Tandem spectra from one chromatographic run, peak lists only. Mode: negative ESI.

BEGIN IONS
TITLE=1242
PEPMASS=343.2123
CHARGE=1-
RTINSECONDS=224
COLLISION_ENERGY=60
61.987 167
71.049 136
79.956 999
80.964 652
89.126 119
123.904 120
125.979 110
142.941 106
END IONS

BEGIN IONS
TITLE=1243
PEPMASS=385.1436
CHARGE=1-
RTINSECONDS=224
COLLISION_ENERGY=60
79.956 61
80.964 999
99.112 14
134.096 209
182.997 15
197.147 14
259.182 24
369.795 16
END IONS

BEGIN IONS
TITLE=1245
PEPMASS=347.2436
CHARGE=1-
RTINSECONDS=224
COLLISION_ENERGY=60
57.033 120
59.012 307
61.987 304
79.956 999
80.964 413
95.950 184
96.959 504
121.028 327
123.043 129
135.044 186
END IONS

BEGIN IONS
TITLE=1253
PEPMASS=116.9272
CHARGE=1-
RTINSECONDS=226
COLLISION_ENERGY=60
99.924 999
100.924 103
116.927 169
END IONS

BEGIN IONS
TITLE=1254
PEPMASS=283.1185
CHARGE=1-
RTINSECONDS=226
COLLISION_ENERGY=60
54.044 71
55.958 57
57.033 136
69.033 79
79.956 580
80.964 82
95.951 100
96.959 999
155.174 62
END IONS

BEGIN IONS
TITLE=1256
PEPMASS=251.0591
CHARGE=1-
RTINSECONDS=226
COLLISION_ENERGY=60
51.072 12
79.956 99
80.964 999
87.008 14
96.958 30
END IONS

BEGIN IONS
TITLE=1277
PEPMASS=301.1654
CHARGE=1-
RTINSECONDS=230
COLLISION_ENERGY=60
57.033 101
79.956 999
80.964 218
95.049 416
96.959 122
97.065 217
121.887 102
134.141 94
END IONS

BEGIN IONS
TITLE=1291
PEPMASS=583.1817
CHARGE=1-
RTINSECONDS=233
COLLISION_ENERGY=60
59.012 341
61.987 999
79.955 615
80.964 194
96.958 921
107.048 199
135.044 221
149.059 274
199.074 200
227.070 617
END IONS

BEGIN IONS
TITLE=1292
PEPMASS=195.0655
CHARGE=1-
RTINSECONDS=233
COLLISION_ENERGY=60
61.987 168
65.038 123
91.054 50
93.033 999
103.919 557
107.049 122
133.065 200
135.044 527
135.080 55
151.075 53
END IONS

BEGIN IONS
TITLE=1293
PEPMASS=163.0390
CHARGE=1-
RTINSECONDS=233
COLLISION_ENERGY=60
61.987 999
91.054 154
92.049 329
94.957 141
147.033 143
END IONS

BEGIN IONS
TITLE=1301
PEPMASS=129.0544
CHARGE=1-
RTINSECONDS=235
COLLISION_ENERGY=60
53.119 412
57.009 551
57.284 422
62.899 450
74.126 428
81.738 429
92.338 570
92.343 999
100.989 443
116.531 476
END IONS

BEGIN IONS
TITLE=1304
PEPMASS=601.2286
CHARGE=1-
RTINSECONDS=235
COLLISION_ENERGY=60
59.012 325
61.987 665
79.956 144
80.964 508
108.020 129
109.028 366
121.028 476
135.044 456
137.023 999
165.018 817
END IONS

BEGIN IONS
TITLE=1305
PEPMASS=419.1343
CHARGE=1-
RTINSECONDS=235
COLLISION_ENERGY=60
79.956 826
80.963 479
93.033 175
96.959 999
108.020 696
109.028 212
121.028 404
123.007 421
149.023 313
162.031 759
END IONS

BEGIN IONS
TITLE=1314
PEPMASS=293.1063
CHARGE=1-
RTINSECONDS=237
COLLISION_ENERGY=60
79.956 999
80.964 87
96.959 36
250.261 20
END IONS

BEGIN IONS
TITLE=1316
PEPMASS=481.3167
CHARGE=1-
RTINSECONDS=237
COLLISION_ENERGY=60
53.014 38
57.033 57
61.987 999
78.958 64
79.956 335
80.963 75
96.959 173
243.212 38
265.310 51
316.941 49
END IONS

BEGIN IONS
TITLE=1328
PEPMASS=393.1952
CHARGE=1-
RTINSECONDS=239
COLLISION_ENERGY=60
79.956 999
80.964 99
96.958 16
180.855 11
301.888 11
391.141 11
END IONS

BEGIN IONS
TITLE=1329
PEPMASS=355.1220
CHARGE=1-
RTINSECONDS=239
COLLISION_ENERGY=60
79.956 999
80.964 45
END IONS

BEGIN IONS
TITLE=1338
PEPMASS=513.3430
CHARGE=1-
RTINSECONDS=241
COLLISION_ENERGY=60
61.987 786
71.910 61
79.956 999
80.964 387
96.958 151
100.894 67
262.985 72
450.496 73
END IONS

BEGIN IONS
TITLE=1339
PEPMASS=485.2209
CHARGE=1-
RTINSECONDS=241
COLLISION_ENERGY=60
54.977 20
61.987 298
78.958 28
79.956 999
80.964 237
96.959 217
131.975 23
254.779 24
291.213 30
414.060 29
END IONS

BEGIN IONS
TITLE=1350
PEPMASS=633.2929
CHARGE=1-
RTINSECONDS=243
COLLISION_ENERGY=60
61.987 999
74.033 90
79.956 120
80.964 167
116.015 106
201.986 110
END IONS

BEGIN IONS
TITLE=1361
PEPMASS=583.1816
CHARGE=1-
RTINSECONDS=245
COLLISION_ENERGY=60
59.012 662
61.987 999
79.956 275
80.964 235
96.958 476
119.049 222
121.028 243
135.044 473
162.031 235
251.072 230
END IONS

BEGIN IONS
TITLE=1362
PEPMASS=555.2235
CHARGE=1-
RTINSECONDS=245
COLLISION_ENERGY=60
61.987 999
78.957 114
79.956 390
80.964 291
96.958 412
147.044 143
174.032 75
175.039 472
176.047 109
189.196 62
END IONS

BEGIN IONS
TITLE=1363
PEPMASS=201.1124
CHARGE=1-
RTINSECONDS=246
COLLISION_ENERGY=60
54.412 309
57.033 278
61.747 262
70.584 215
89.834 272
92.341 999
125.535 272
139.111 375
159.418 310
168.381 247
END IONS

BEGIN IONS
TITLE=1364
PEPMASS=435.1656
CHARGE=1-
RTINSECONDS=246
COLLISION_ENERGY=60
59.012 582
61.987 198
79.956 152
80.964 219
121.028 195
123.007 328
123.044 336
150.031 999
151.039 297
165.054 334
END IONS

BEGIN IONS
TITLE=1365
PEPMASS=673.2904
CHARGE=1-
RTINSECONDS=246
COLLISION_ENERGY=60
50.933 27
61.987 47
79.956 553
80.964 999
93.971 52
306.845 39
467.315 41
503.230 44
END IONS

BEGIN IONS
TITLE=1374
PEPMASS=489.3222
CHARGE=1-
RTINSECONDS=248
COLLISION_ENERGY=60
61.987 658
79.956 977
80.964 665
96.958 999
164.947 175
191.849 178
438.045 178
END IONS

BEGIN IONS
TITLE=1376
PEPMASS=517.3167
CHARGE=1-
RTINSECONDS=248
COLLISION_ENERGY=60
54.073 131
61.987 999
79.956 274
80.964 187
96.959 775
213.852 167
253.834 187
455.316 235
END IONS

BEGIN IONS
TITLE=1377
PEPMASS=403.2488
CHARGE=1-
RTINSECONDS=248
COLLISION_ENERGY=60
59.012 609
61.987 999
69.033 140
79.956 451
80.964 151
96.958 430
121.028 126
150.031 612
165.055 161
394.823 104
END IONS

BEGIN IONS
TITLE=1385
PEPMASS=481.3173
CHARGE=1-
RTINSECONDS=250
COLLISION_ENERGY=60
57.033 59
61.987 999
79.956 540
80.964 90
96.959 92
190.151 59
292.772 67
337.894 65
END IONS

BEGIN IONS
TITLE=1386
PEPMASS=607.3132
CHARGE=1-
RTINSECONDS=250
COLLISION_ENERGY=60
50.980 94
53.972 85
59.012 117
61.987 999
79.956 111
136.075 795
273.946 98
341.689 92
349.313 101
END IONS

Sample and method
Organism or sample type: Rattus norvegicus
Acquired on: Thermo Q Exactive Orbitrap
Dose: 0.315 g/kg body weight
Health: CCl4-induced liver fibrosis
Treatment: Rhododendron molle extract
Material: feces
Time: 2 weeks
This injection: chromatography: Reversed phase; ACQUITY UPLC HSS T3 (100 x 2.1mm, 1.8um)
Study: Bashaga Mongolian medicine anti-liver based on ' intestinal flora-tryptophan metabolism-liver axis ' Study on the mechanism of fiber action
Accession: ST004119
